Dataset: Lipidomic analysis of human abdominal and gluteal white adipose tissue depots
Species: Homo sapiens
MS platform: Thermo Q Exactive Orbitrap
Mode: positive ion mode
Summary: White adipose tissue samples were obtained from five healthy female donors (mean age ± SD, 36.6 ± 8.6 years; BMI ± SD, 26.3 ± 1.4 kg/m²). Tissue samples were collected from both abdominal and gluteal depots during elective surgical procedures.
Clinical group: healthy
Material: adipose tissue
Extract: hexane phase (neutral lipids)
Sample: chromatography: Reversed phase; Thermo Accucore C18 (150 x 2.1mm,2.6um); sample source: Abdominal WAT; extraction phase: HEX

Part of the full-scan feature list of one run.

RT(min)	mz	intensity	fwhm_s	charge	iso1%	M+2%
1.02	474.344	7.4e4	139	-	-	-
1.02	358.260	7.0e4	43	-	-	-
1.02	263.165	7.0e4	69	-	-	-
1.02	558.906	6.5e4	29	-	-	-
1.02	549.381	6.3e4	19	-	-	-
1.02	362.254	6.3e4	64	-	-	-
1.02	255.123	6.2e4	19	-	-	-
1.02	476.360	5.9e4	32	-	-	-
1.02	271.154	5.7e4	51	-	-	-
1.07	326.197	4.2e5	11	-	-	-
1.07	354.228	3.5e5	13	-	-	-
1.07	330.337	3.4e5	59	-	-	-
1.07	392.265	2.2e5	16	-	-	-
1.07	271.189	2.0e5	16	-	-	-
1.07	385.179	1.9e5	16	-	-	-
1.07	491.113	1.6e5	11	-	-	-
1.07	318.192	1.1e5	16	-	-	-
1.07	429.123	9.4e4	11	-	-	-
1.07	376.271	9.0e4	21	-	-	-
1.07	302.233	7.9e4	32	-	-	-
1.07	448.341	6.8e4	21	-	-	-
1.07	346.223	6.1e4	13	-	-	-
1.07	360.239	5.8e4	35	-	-	-
1.15	298.202	6.9e5	11	-	-	-
1.15	326.233	2.2e5	21	-	-	-
1.15	284.850	9.6e4	101	-	-	-
1.15	265.217	8.8e4	237	-	-	-
1.15	274.202	6.9e4	24	-	-	-
1.15	280.839	4.6e4	16	-	-	-
1.20	310.202	5.1e5	11	-	-	-
1.20	342.228	2.6e5	13	-	-	-
1.20	338.233	2.0e5	8	-	-	-
1.20	293.175	2.0e5	13	-	-	-
1.20	269.175	1.2e5	24	-	-	-
1.20	302.197	8.8e4	27	-	-	-
1.20	314.233	7.0e4	16	-	-	-
1.20	392.289	3.1e4	16	-	-	-
1.24	425.317	1.7e5	13	1	35	-
1.24	370.259	9.5e4	24	-	-	-
1.24	307.249	5.1e4	11	-	-	-
1.24	492.867	5.0e4	43	-	-	-
1.24	369.828	3.8e4	13	-	-	-
1.24	263.201	3.7e4	11	-	-	-
1.29	283.191	4.1e5	13	-	-	-
1.29	268.865	6.0e4	59	-	-	-
1.29	261.222	5.4e4	109	-	-	-
1.29	336.853	5.0e4	46	-	-	-
1.29	329.252	4.3e4	13	-	-	-
1.33	325.202	2.4e5	19	-	-	-
1.33	253.180	1.7e5	35	-	-	-
1.33	299.176	9.6e4	13	-	-	-
1.33	340.864	5.9e4	83	-	-	-
1.38	323.222	3.4e5	11	-	-	-
1.38	356.244	2.9e5	11	-	-	-
1.38	384.275	1.2e5	21	-	-	-
1.42	325.163	1.6e6	11	-	-	-
1.42	348.239	1.1e6	8	-	-	-
1.42	309.207	4.3e5	13	1	21	-
1.42	334.223	7.4e4	24	-	-	-
1.42	663.455	5.7e4	59	-	-	-
1.42	266.174	3.9e4	21	-	-	-
1.42	313.202	3.9e4	46	-	-	-
1.46	337.238	3.8e5	13	-	-	-
1.46	281.175	3.4e5	13	-	-	-
1.46	624.444	8.6e4	40	-	-	-
1.46	345.264	6.2e4	109	-	-	-
1.46	751.630	5.7e4	32	-	-	-
1.46	819.728	5.5e4	32	-	-	-
1.46	765.645	5.5e4	179	-	-	-
1.46	294.868	5.3e4	43	-	-	-
1.46	838.750	5.3e4	83	-	-	-
1.46	361.200	5.3e4	13	-	-	-
1.46	352.838	4.9e4	19	-	-	-
1.46	404.840	4.2e4	21	-	-	-
1.46	518.371	4.1e4	30	-	-	-
1.51	339.217	3.1e5	11	-	-	-
1.51	417.302	2.6e5	531	-	-	-
1.51	554.419	1.0e5	219	-	-	-
1.51	730.524	8.8e4	211	-	-	-
1.51	368.823	8.4e4	136	-	-	-
1.51	297.207	7.9e4	91	-	-	-
1.51	280.891	7.5e4	213	-	-	-
1.51	356.290	6.7e4	195	-	-	-
1.51	906.847	5.5e4	133	-	-	-
1.51	312.226	5.5e4	43	-	-	-
1.51	319.880	5.5e4	85	-	-	-
1.51	275.201	4.5e4	96	-	-	-
1.51	684.577	4.4e4	107	-	-	-
1.51	598.507	4.3e4	64	-	-	-
1.51	768.636	4.3e4	85	-	-	-
1.51	270.862	4.1e4	29	-	-	-
1.51	353.843	4.0e4	32	-	-	-
1.55	293.176	9.0e5	11	1	16	-
1.55	337.202	3.2e5	11	-	-	-
1.55	338.233	3.1e5	13	-	-	-
1.55	267.918	8.1e4	144	-	-	-
1.55	295.884	7.4e4	227	-	-	-
1.55	408.852	7.0e4	85	-	-	-
1.55	267.233	6.7e4	192	-	-	-
1.55	385.813	6.5e4	115	-	-	-
1.55	286.949	6.4e4	120	-	-	-
1.55	262.927	5.2e4	69	-	-	-
1.55	754.620	4.4e4	30	-	-	-
1.55	328.257	3.9e4	51	-	-	-
1.60	312.254	6.5e5	11	-	-	-
1.60	281.212	7.8e4	176	-	-	-
1.60	342.264	4.0e4	48	-	-	-
1.60	360.275	3.9e4	32	-	-	-
1.64	358.202	1.3e6	11	1	24	-
1.64	313.144	1.2e6	11	-	-	-
1.64	335.126	1.1e6	11	-	-	-
1.64	351.100	6.2e5	11	-	-	-
1.64	302.306	1.6e5	14	-	-	-
1.64	329.233	9.3e4	19	-	-	-
1.69	269.248	2.8e5	13	-	-	-
1.69	418.881	9.3e4	149	-	-	-
1.73	350.893	1.3e5	136	-	-	-
1.73	270.215	7.8e4	264	-	-	-
1.73	284.909	6.3e4	136	-	-	-
1.73	367.883	4.3e4	48	-	-	-
1.78	267.173	9.3e5	11	-	-	-
1.78	464.287	2.0e5	11	-	-	-
1.78	367.249	4.6e4	27	-	-	-
1.82	324.218	1.7e6	11	1	20	-
1.82	317.116	7.9e5	11	-	-	-
1.82	253.144	1.1e5	13	-	-	-
1.82	532.386	7.0e4	237	-	-	-
1.82	337.274	6.4e4	160	-	-	-
1.82	602.932	4.1e4	30	-	-	-
1.82	711.598	3.9e4	24	-	-	-
1.87	444.310	4.8e5	11	-	-	-
1.87	421.234	3.9e5	11	-	-	-
1.87	273.186	1.0e5	21	-	-	-
1.87	323.933	4.7e4	43	-	-	-
1.87	711.507	3.9e4	19	-	-	-
1.87	425.842	3.6e4	19	-	-	-
1.96	257.175	5.3e4	48	-	-	-
1.96	732.549	5.1e4	11	-	-	-
1.96	440.319	4.4e4	64	-	-	-
2.00	688.523	1.0e5	16	-	-	-
2.00	444.333	8.1e4	24	-	-	-
2.00	400.307	6.7e4	24	-	-	-
2.00	834.756	3.3e4	21	-	-	-
2.05	356.279	6.6e4	61	-	-	-
2.05	379.857	6.6e4	219	-	-	-
2.09	509.389	3.9e5	557	1	20	-
2.09	600.470	2.9e5	16	1	35	-
2.09	644.496	1.8e5	16	1	38	-
2.09	722.507	9.3e4	19	-	-	-
2.09	308.280	6.9e4	176	-	-	-
2.09	293.175	6.9e4	16	-	-	-
2.09	766.533	5.0e4	13	-	-	-
2.09	527.870	4.6e4	56	-	-	-
2.09	352.837	3.8e4	11	-	-	-
2.09	266.174	3.7e4	35	-	-	-
2.14	678.481	2.1e5	19	1	41	-
2.14	402.359	5.6e4	45	-	-	-
2.14	448.340	5.6e4	51	-	-	-
2.14	656.583	5.6e4	179	-	-	-
2.14	435.871	4.9e4	91	-	-	-
2.14	528.427	4.8e4	99	-	-	-
2.14	793.713	4.7e4	72	-	-	-
2.14	488.326	4.0e4	21	-	-	-
2.18	556.443	5.2e5	19	1	28	-
2.18	634.454	3.8e5	16	1	43	-
2.18	340.249	1.2e5	13	-	-	-
2.18	368.280	1.1e5	19	-	-	-
2.18	267.160	1.1e5	27	-	-	-
2.18	377.311	6.1e4	136	-	-	-
2.18	486.869	5.8e4	109	-	-	-
2.18	508.370	4.1e4	32	-	-	-
2.18	484.346	4.1e4	21	-	-	-
2.18	370.129	3.9e4	13	-	-	-
2.22	512.417	7.1e5	16	1	30	-
2.22	728.518	6.8e5	565	-	-	-
2.22	466.364	4.9e4	88	-	-	-
2.27	508.386	1.4e6	557	-	-	-
2.27	640.465	1.2e6	563	1	37	8
2.27	590.428	9.3e5	16	1	34	-
2.27	425.216	7.2e5	11	-	-	-
2.27	403.234	6.9e5	11	-	-	-
2.27	448.292	4.7e5	11	-	-	-
2.27	772.544	4.6e5	563	-	-	-
2.27	325.238	9.4e4	56	-	-	-
2.27	686.497	8.8e4	253	-	-	-
2.27	304.896	7.7e4	245	-	-	-
2.27	279.196	7.5e4	32	-	-	-
2.27	363.871	5.9e4	190	-	-	-
2.27	343.249	5.1e4	107	-	-	-
2.27	404.338	4.6e4	96	-	-	-
2.27	747.568	4.5e4	27	-	-	-
2.31	596.438	1.4e6	560	1	35	-
2.31	468.391	1.0e6	19	1	26	-
2.31	294.879	1.2e5	355	-	-	-
2.31	668.548	5.4e4	83	-	-	-
2.31	836.735	4.4e4	93	-	-	-
2.31	916.797	3.8e4	19	-	-	-
2.36	424.364	1.3e6	16	1	23	-
2.36	323.222	1.9e5	16	-	-	-
2.36	287.222	1.2e5	27	-	-	-
